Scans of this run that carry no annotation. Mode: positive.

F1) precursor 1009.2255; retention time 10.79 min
mz,intensity
207.1225,3
209.0312,3
226.9498,5
302.2091,4
348.2523,4
367.4279,3
430.9205,4
441.2967,18
441.3393,4
442.3046,6
541.1319,3
587.9133,3
590.4766,100
591.4801,41
592.4854,16
592.5424,4
593.5011,4
668.5390,3
739.5272,4
802.0259,3
961.4631,4

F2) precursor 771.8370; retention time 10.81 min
mz,intensity
158.9623,26
163.1570,22
226.9488,34
230.0348,23
313.2712,75
335.2590,24
337.2732,26
338.2785,24
348.2177,25
352.8919,29
355.1810,23
376.4575,22
441.2954,23
473.2982,23
491.2621,26
493.2758,100
494.2819,33
495.2866,24
497.3189,23
498.3219,22
519.2933,100
560.8842,25
575.5020,44
576.5148,23
637.5297,25
769.1827,29
769.4941,57
769.5919,37

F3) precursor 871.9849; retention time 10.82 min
mz,intensity
315.1564,4
441.2963,43
442.3001,21
443.3060,3
453.2977,33
454.2976,10
455.3114,23
456.3171,4
457.2694,100
458.2732,20
459.2724,4
739.5361,4
803.5714,3
869.5375,4
869.6733,3

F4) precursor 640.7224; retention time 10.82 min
mz,intensity
158.9663,67
162.0532,40
206.9563,34
233.1812,34
239.9633,36
269.2412,36
270.2445,37
310.3117,32
330.2101,43
351.2692,31
386.6956,42
441.3048,37
442.3025,34
477.4719,38
558.3516,34
571.4234,43
574.4764,67
578.5089,35
620.5249,39
636.5432,33
637.4336,63
637.4714,45
637.5082,100
637.6130,32
637.9849,40
638.4467,66
638.4620,41
638.5188,54

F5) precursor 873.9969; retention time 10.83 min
mz,intensity
315.1550,4
441.2970,65
442.2993,13
443.3031,4
453.2969,24
454.2986,13
455.3112,55
456.3166,19
457.2712,100
458.2752,24
459.2720,8
460.2798,3
739.5335,4
803.5593,3
870.5317,3
871.5447,5

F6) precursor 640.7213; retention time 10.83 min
mz,intensity
158.9629,51
192.1815,44
223.1313,46
226.9515,100
280.3308,52
286.2723,41
364.2315,45
367.2035,38
381.3308,39
386.2676,43
387.2248,42
388.2710,48
441.2993,76
449.3671,39
493.3736,39
503.4577,46
535.4819,48
554.6538,43
570.4374,59
571.4447,42
608.8685,50
622.4459,49
629.9449,43
637.5153,65
638.2250,40
638.4310,48
638.4666,43
638.5031,56

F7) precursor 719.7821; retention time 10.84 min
mz,intensity
161.0924,23
163.0556,28
167.0770,28
285.2423,34
305.1709,70
329.2100,28
381.1676,28
402.9539,36
469.2765,67
470.2850,28
471.2815,26
473.2862,31
490.0290,33
491.1926,25
491.2554,100
492.2606,42
508.5874,24
515.8876,31
538.5093,24
550.0054,31
591.4610,27
613.4976,27
613.6011,33
664.4510,24
669.3687,29
715.5193,31
716.4694,24
716.8179,30

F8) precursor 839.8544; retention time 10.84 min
mz,intensity
123.1177,7
226.9508,15
231.2138,7
262.2225,6
313.2776,6
352.9165,6
421.2325,16
424.4760,9
424.5089,7
427.2798,12
441.2954,15
445.8728,7
453.3138,7
493.2790,17
495.2845,8
502.4982,6
520.2855,8
614.3998,7
702.8590,9
769.5431,9
770.4928,6
771.5023,100
772.5048,46
773.5096,9
774.5067,8
777.5444,11
793.4835,10
794.4909,8

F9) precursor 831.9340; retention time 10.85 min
mz,intensity
301.1384,4
413.2664,100
414.2694,35
415.2735,6
416.2762,3
441.2967,78
441.3571,3
442.2993,33
443.3068,5
765.5505,3
771.4911,3

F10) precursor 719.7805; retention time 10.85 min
mz,intensity
141.0200,30
228.1472,21
229.2160,22
242.2257,21
242.9342,24
252.1141,20
264.1339,21
285.2386,33
287.1791,21
305.1620,21
333.2556,22
352.3004,22
421.9263,21
441.2933,51
447.8925,22
469.2765,100
471.2544,23
491.2599,86
492.2706,34
539.4935,24
605.4322,22
640.9709,24
673.4686,22
686.2839,25
717.4109,22
717.5094,35
717.5571,32
718.2533,21

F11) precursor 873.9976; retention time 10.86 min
mz,intensity
315.1548,7
441.2968,100
442.2999,24
443.3086,9
444.3053,4
453.2968,36
454.3024,5
455.3129,72
456.3149,26
457.2704,54
458.2746,12
459.2672,5
739.5971,4
803.5583,5
869.5394,3

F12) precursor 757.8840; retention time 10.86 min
mz,intensity
158.9580,23
177.1264,25
233.1820,22
252.1520,24
286.0707,31
337.1001,34
337.1428,22
337.2670,24
339.3532,24
342.2810,27
343.3126,22
376.3390,26
377.2235,25
388.3930,22
441.2988,24
478.2173,23
512.3690,30
564.2228,43
641.4950,24
700.4835,25
710.5058,25
737.5475,24
753.4904,43
754.4911,100
754.5519,99
755.5055,51
755.5543,36
755.5958,24

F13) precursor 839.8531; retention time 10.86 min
mz,intensity
149.1249,9
158.9612,17
176.9967,9
226.9478,18
261.1509,10
369.1741,10
400.2229,10
417.1901,12
425.2066,11
427.2798,27
430.9156,11
441.2946,49
442.3011,11
491.2566,14
493.2738,26
574.1875,11
583.3692,9
634.8594,11
702.8539,14
769.4825,15
771.5012,100
772.5069,50
773.5146,34
776.5600,9
777.5403,27
793.4918,14
835.5369,13
836.6282,25

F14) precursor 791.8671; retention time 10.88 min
mz,intensity
95.0898,3
313.2703,4
315.1892,5
317.2080,4
371.1602,6
441.2926,8
475.3223,4
491.2663,8
492.2644,5
497.3083,27
498.3123,16
519.4438,4
535.2867,11
545.3060,12
587.6031,3
613.4819,3
658.5154,3
720.4783,6
721.4731,4
788.5052,4
788.5908,6
789.5110,100
789.6045,6

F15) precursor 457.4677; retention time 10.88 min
mz,intensity
171.0049,6
175.0144,4
179.0282,4
184.8849,6
189.0231,4
191.1080,5
312.1444,5
315.1557,5
329.1753,5
353.3892,5
384.7244,6
393.2129,7
413.2650,7
414.2546,4
449.4407,5
455.3123,100
455.4108,6

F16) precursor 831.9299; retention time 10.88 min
mz,intensity
127.0461,4
149.0209,3
153.0928,3
179.0974,3
294.9369,3
301.1029,3
301.1387,13
302.1488,6
315.1540,5
405.3838,3
410.4648,5
411.4803,3
412.2840,3
413.2632,86
414.2717,22
415.2657,7
441.2967,100
442.3012,27
443.3086,4
559.4230,3
625.3760,5
625.8837,3
765.5390,3
771.4992,4
773.5058,3
796.5569,3
829.5432,3
829.7253,4

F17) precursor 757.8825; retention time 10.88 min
mz,intensity
158.9635,35
197.1267,33
251.0827,34
251.1426,30
264.1831,35
299.2550,28
313.2740,28
328.1904,29
337.1206,75
337.8566,28
338.0981,30
339.1270,36
339.2453,46
339.2916,30
341.3697,30
345.2039,30
485.8904,29
489.3925,31
591.4841,33
645.4239,30
686.9586,50
709.5270,36
736.6151,31
754.4934,82
754.5615,33
755.4854,100
755.5467,47
755.6495,33

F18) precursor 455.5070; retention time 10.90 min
mz,intensity
111.1148,14
112.9979,12
175.0158,34
176.0142,13
181.1168,12
189.0154,11
252.8746,11
259.2297,11
301.1727,13
315.1586,13
329.1624,12
359.3854,10
374.1978,14
375.7044,13
382.8620,15
402.7569,11
410.8156,11
413.2657,68
414.2741,8
415.2758,14
419.2352,17
440.3593,11
452.5281,8
453.2453,11
453.2953,100
453.3736,14

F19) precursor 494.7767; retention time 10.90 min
mz,intensity
165.1316,12
171.0054,13
194.1935,10
224.2404,9
226.9526,15
243.2859,12
254.2844,9
268.3008,8
270.3188,10
271.2258,10
274.7866,8
278.8853,8
284.2946,10
324.1160,10
332.6765,10
362.9250,8
422.3905,10
425.2540,9
428.2919,11
433.3431,9
452.4208,11
453.3020,27
453.7906,12
455.3147,100
456.3195,38
457.3167,15
492.5406,13
493.2243,16

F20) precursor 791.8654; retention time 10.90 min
mz,intensity
137.1021,12
145.0497,10
174.9414,9
179.1378,10
195.0513,10
238.9954,10
278.1547,10
306.2390,9
308.2306,10
315.1939,13
318.2117,18
371.1593,14
371.2245,9
371.3625,9
441.2923,13
455.2964,9
491.2567,46
497.3039,58
498.3129,12
511.3409,10
535.1770,9
535.2858,16
545.1896,10
545.3063,18
546.2987,14
580.8470,10
788.4959,11
789.5148,100

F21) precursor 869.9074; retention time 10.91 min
mz,intensity
315.1541,5
441.2977,94
442.2993,17
443.3022,3
453.2974,14
454.2995,4
455.3136,100
456.3173,20
457.2703,4

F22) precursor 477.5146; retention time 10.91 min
mz,intensity
160.1226,8
189.0154,8
197.0043,7
221.0245,7
228.2265,13
228.2536,8
256.2663,12
256.3014,7
261.0264,6
289.1872,11
324.1949,10
337.1398,5
349.1683,7
371.2283,6
391.2002,7
413.2732,7
432.3536,8
433.3224,7
441.1823,9
441.2979,100
453.2253,11
474.4026,8
475.3214,5

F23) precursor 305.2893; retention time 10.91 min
mz,intensity
196.9680,58
200.9846,53
237.7327,67
262.0470,58
277.9921,74
303.1559,100

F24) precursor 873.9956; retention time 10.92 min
mz,intensity
441.2986,89
442.3003,22
443.3030,4
453.2961,6
455.3138,100
456.3161,25
457.2716,7
457.3176,4

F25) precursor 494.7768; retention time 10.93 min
mz,intensity
158.9662,10
226.9470,14
242.2821,8
243.2885,5
244.2937,5
262.1788,5
265.7869,6
270.3120,5
314.1485,6
315.1481,5
327.9854,5
328.3855,5
329.1640,6
393.4266,6
453.2937,20
453.8011,5
454.3025,5
454.7851,5
455.3127,100
455.3953,5
456.3155,24
457.3216,5
472.7912,4
492.4593,4
492.5413,11
492.5725,5
493.2435,5

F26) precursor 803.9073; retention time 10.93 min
mz,intensity
145.1047,19
146.1204,25
203.0490,18
226.9481,48
239.2351,21
243.1754,22
293.6981,17
330.9145,17
381.1776,17
382.3362,17
413.2674,23
497.3036,100
505.2480,17
521.3147,30
544.3948,18
547.3217,25
548.3335,24
589.3804,18
639.3776,21
641.5179,17
733.5194,22
758.4209,18
776.5571,17
800.5383,29
800.6099,21
801.0278,18
801.5757,76
801.6993,17

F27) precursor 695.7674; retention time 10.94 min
mz,intensity
127.0373,24
189.0234,33
219.0819,42
226.9445,22
252.3079,22
257.2117,23
261.1006,29
277.1797,42
278.1843,24
285.2465,44
352.7989,27
441.2377,23
460.3807,25
463.3974,23
467.2825,26
468.2588,30
469.2734,100
470.2796,40
519.5126,25
551.5075,27
552.4940,23
624.4318,28
628.5244,26
630.5678,22
655.3355,27
692.4053,22
692.5206,31
693.4492,41

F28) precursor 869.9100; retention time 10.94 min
mz,intensity
441.2973,84
442.3004,16
453.2951,6
455.3130,100
456.3152,18

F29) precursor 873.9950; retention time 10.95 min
mz,intensity
441.2985,93
442.3013,22
443.3026,3
453.2973,4
455.3136,100
456.3174,27
457.2715,7
457.3201,4

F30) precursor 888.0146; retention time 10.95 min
mz,intensity
315.1549,3
453.2969,3
455.3136,100
456.3166,36
457.2717,7
457.3189,9
466.5329,22
467.5363,9
471.2876,8

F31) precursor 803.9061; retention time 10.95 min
mz,intensity
109.1020,16
146.1158,22
160.1151,15
184.8828,16
226.9498,31
278.7360,17
327.0065,15
327.2945,22
331.2410,16
364.2798,16
388.3522,35
389.3635,16
441.2974,100
442.3059,33
497.3076,19
498.3121,19
519.3004,17
521.3066,17
525.3534,15
547.3269,22
553.4261,15
706.2507,15
720.3124,16
739.5026,17
773.5118,18
799.5386,23
800.5286,34
801.5712,98

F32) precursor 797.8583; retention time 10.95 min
mz,intensity
131.0816,6
135.1173,8
179.1353,7
185.0400,7
203.0503,7
225.8790,6
281.1398,6
314.2725,7
381.1083,6
391.1965,7
463.4283,13
491.2629,7
497.3018,10
519.2940,100
520.2960,25
521.3058,13
537.2878,8
592.5161,8
694.2609,7
727.4436,7
732.5349,8
733.4939,7
769.4384,7
781.5406,6
794.5413,8
795.5276,16
795.5850,10
795.6893,7

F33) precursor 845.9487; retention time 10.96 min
mz,intensity
119.0852,19
237.0431,20
366.3701,18
378.8276,19
413.2662,100
414.2668,71
415.2728,19
419.3211,20
427.2810,71
428.2834,18
430.9079,22
441.2968,74
442.3025,38
449.2481,19
455.3097,100
456.3153,48
466.5434,22
603.3959,20
710.5034,18
738.5252,17
774.4972,28
775.5369,24
776.5236,28
777.5485,51
778.5548,26
842.4047,18
843.1210,21
843.5375,21

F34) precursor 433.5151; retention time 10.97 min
mz,intensity
92.9850,7
114.1262,6
121.0301,6
126.1377,8
127.1446,11
141.1630,10
149.0228,100
150.0268,14
151.0274,7
167.0346,25
168.0397,8
184.8849,8
220.0025,9
226.9515,32
228.9551,13
242.0046,6
244.3101,6
251.0965,7
275.1615,14
276.1776,8
289.1878,7
293.1737,23
307.1923,13
308.1975,5
320.3162,8
320.8674,12
391.3308,8
431.2629,8

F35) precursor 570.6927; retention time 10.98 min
mz,intensity
136.1162,100
145.1027,35
150.0484,44
152.1250,36
161.1064,35
166.0461,39
216.9320,35
217.9795,36
245.2284,37
251.2352,37
255.2822,44
295.9335,39
301.1698,47
306.2083,50
315.1907,37
327.2661,90
342.7108,37
366.2083,50
371.1677,51
518.4670,36
519.4869,51
550.4583,44
550.5096,53
551.5513,37
567.3319,75
568.5436,65
568.7120,55

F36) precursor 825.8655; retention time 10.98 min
mz,intensity
172.1134,35
217.1049,28
221.2321,42
226.9525,49
255.1741,29
301.1388,35
344.3852,33
349.2067,33
389.3612,43
407.3672,35
413.2659,100
413.3572,28
432.2883,29
441.2972,69
456.3027,32
466.5199,30
513.3777,29
612.3600,30
623.4993,32
640.9304,31
687.3294,36
695.5521,28
754.5703,30
811.2859,30
822.5267,47
822.6187,32
823.5396,90
823.6118,66

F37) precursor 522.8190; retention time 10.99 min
mz,intensity
115.9639,8
162.9605,7
171.0083,9
172.1630,7
189.0116,6
250.2681,6
251.2573,6
262.2545,7
270.2867,6
271.3211,7
299.3114,6
310.1802,7
315.1512,12
341.8898,7
369.1960,6
436.4812,6
441.3083,7
442.2894,6
455.3157,100
456.3163,35
456.8470,6
457.3172,8
480.5225,10
488.4489,7
489.4425,7
498.3406,7
520.4717,6
520.5851,9

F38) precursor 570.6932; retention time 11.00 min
mz,intensity
118.1185,63
125.1248,60
136.1117,66
183.0366,70
215.1649,55
236.1247,59
313.2818,57
319.2446,54
338.9300,59
348.2245,58
363.9188,55
371.1785,54
388.2696,54
403.2202,54
441.2951,88
441.3244,72
458.3145,60
503.4343,57
540.8680,70
556.7120,59
567.3071,58
567.4719,57
568.2601,55
568.4385,58
568.4668,83
568.5020,66
568.5590,55
568.5941,100

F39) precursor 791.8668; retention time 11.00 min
mz,intensity
152.1566,13
158.9664,17
167.1039,13
184.0664,14
226.9500,21
243.9334,15
246.1824,13
317.2046,20
358.2169,14
362.9222,21
365.2639,16
377.2527,16
397.2846,13
455.3057,13
457.3097,15
497.2563,17
497.3191,100
498.3137,30
519.3008,23
535.2872,62
553.3555,16
565.5690,14
669.1312,13
698.4874,15
721.5323,20
751.2217,19
788.6878,14
789.5205,49

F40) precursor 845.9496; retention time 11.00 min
mz,intensity
190.2457,14
191.1112,12
226.9490,29
227.0017,10
236.1522,11
294.9414,13
360.6994,10
362.9439,10
384.8924,11
413.2665,100
414.2726,47
426.4901,12
427.2824,15
428.2849,29
441.2991,40
455.3138,95
456.3150,21
457.3231,14
505.3201,10
512.7863,10
517.3429,11
570.4430,26
571.4514,12
608.3964,11
777.5493,14
843.5374,15
843.5840,23
843.6791,12

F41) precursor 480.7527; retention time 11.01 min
mz,intensity
149.0221,4
441.2975,100
442.3012,24
443.3036,5

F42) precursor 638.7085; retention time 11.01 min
mz,intensity
105.0703,10
117.0677,11
130.1559,9
186.1185,10
210.1911,12
214.1504,10
223.1315,9
226.9476,14
231.1004,12
241.1536,10
243.1663,9
301.1451,10
331.1647,9
430.9149,9
433.3638,9
455.3109,11
485.3698,10
503.8004,11
523.5939,11
549.7664,10
570.4484,100
570.6628,11
571.4545,65
572.4605,28
604.2609,10
635.4919,12
636.4308,10
636.5095,9

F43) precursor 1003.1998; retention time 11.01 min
mz,intensity
142.1620,4
149.0528,3
164.9194,4
192.9201,5
430.9131,3
455.3170,15
456.3170,8
457.3208,3
499.1973,3
569.4591,4
570.4499,100
571.4503,68
572.4566,11
573.4652,8
586.5343,3
600.8320,3
803.5632,3
818.5438,3
837.5884,4
868.8637,4
999.7413,4
1000.6035,4

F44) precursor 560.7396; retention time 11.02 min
mz,intensity
128.1430,79
129.0478,60
130.1583,68
185.1339,81
195.1120,64
242.9238,56
255.2048,83
272.2322,62
278.2503,70
287.2744,78
288.2701,81
360.2867,67
409.2675,59
435.5277,98
455.3253,67
487.4839,67
504.8538,60
506.4289,57
513.3710,67
517.1787,64
521.3549,100
521.7593,64
526.4926,60
543.4706,59
544.5056,57
556.7342,65
557.4379,60
557.8710,89

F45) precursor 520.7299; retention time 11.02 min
mz,intensity
114.0513,4
156.8954,4
193.1656,4
202.9013,5
247.0349,6
254.2791,4
270.3146,5
271.3237,5
324.3625,6
330.1725,4
331.2074,5
337.1475,4
441.2937,11
442.3015,4
454.4748,4
455.2471,4
455.3124,100
456.3172,22
456.8534,5
457.3239,7
474.4708,4
477.3185,10
480.5147,7
496.3503,5
517.4348,4
518.3811,7
518.5190,4
518.5688,6

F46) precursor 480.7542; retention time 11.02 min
mz,intensity
149.0222,4
293.1672,4
441.2978,100
442.2999,31
443.3014,9

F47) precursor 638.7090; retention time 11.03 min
mz,intensity
81.9270,18
97.1303,16
174.1575,18
189.1024,18
224.0845,20
226.9472,21
243.1730,20
283.2635,23
315.2706,19
331.0879,17
384.2211,18
424.3712,16
475.3207,15
498.9249,20
569.0986,18
569.3265,16
570.4492,100
571.4485,20
572.4620,24
583.3806,18
585.5790,17
592.4463,16
593.4542,19
623.5562,19
635.4883,29
635.5383,26
636.4509,17
636.6577,20

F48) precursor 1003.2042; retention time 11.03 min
mz,intensity
165.0903,9
203.0544,8
215.1382,7
226.9522,22
302.1396,8
315.2247,7
336.2456,7
455.3124,14
456.3116,13
471.2990,8
501.9875,8
566.8934,7
567.3578,7
570.4498,100
570.5474,7
571.3488,8
571.4490,49
572.4651,9
573.4949,9
577.3835,7
588.5040,7
608.6796,7
820.5356,7
912.6454,8
959.4276,8
999.7103,7
1000.6694,7
1001.6276,12

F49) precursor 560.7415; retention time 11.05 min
mz,intensity
131.1585,67
157.0773,51
190.1545,74
217.1331,58
217.9666,87
218.9254,74
273.1915,100
279.0207,52
284.1494,51
331.2034,57
342.2449,57
357.1508,57
391.1910,62
404.7587,52
455.3170,49
471.3115,65
515.3110,52
520.4234,51
522.2635,72
527.4924,54
532.2791,52
542.4543,54
558.3378,59
558.4039,45
558.4742,75

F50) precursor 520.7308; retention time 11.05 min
mz,intensity
258.2398,4
264.2644,6
270.3212,3
320.8703,4
330.1758,4
346.1729,3
424.4405,4
438.0350,3
441.3000,13
444.3210,4
451.3680,3
455.3117,100
456.3159,21
457.3198,3
477.3093,5
480.5041,3
487.0530,4
488.4409,3
497.3434,3
518.4551,4
518.8267,4

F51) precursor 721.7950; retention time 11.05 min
mz,intensity
135.1399,28
139.1338,38
191.1876,35
209.1906,37
226.9510,75
291.2370,34
301.1406,32
358.1141,31
360.2335,45
445.2779,32
455.3000,42
458.3897,29
466.5372,29
467.2593,100
467.5305,32
474.3273,34
495.2935,69
510.5520,29
586.0168,30
656.9600,31
685.4331,41
686.4450,48
718.2388,29
718.5137,40
718.6091,59
718.8153,44
719.4882,57
719.6018,37

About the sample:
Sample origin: Cyanobacteria
Mass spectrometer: maXis
Preparation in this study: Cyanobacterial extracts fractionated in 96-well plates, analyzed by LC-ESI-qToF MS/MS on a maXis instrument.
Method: LC-ESI-qToF MS/MS, maXis
Dataset: Cyanobacteria
Repository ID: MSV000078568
